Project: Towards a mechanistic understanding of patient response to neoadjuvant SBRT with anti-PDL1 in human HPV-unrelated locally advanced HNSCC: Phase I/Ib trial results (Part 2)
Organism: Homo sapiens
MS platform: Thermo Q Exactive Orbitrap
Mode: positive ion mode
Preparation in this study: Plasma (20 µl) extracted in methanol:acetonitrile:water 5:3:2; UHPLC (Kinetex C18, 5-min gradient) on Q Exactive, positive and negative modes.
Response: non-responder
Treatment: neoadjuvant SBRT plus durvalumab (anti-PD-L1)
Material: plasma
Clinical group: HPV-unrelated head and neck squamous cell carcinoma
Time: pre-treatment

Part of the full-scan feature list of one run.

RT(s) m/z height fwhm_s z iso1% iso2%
102 111.984 1.7e5 25 - - -
102 324.216 1.6e5 24 - - -
102 247.166 1.6e5 2 - - -
102 242.982 1.5e5 53 - - -
102 129.102 1.2e5 2 - - -
102 215.128 1.2e5 9 - - -
102 125.071 9.9e4 5 - - -
102 222.112 5.1e4 2 - - -
102 118.122 3.5e4 3 - - -
102 97.040 3.0e4 33 - - -
102 126.955 2.7e4 6 - - -
102 173.117 1.8e4 4 - - -
102 187.931 1.6e4 3 - - -
102 151.096 1.2e5 14 - - -
102 99.959 5.5e4 49 - - -
102 166.097 4.6e4 2 - - -
102 127.075 4.6e4 33 - - -
102 173.078 3.9e4 3 - - -
102 127.967 3.3e4 8 - - -
102 94.065 2.9e4 40 - - -
102 168.123 2.5e4 6 - - -
103 179.085 9.0e4 2 - - -
103 125.972 6.3e4 32 - - -
103 207.116 4.3e4 1 - - -
103 182.081 3.7e4 3 - - -
103 192.138 1.4e5 2 - - -
103 139.075 7.7e4 57 - - -
103 100.957 3.5e4 8 - - -
103 195.123 2.6e5 2 - - -
103 189.979 2.5e5 2 - - -
103 219.043 2.2e5 2 - - -
103 169.977 1.8e5 25 - - -
103 354.011 1.7e5 17 - - -
103 659.834 1.4e5 3 - - -
103 173.128 1.3e5 1 - - -
103 227.982 9.5e4 7 - - -
103 191.978 9.4e4 2 - - -
103 148.953 8.6e4 2 - - -
103 356.009 7.0e4 17 - - -
103 631.803 6.1e4 3 - - -
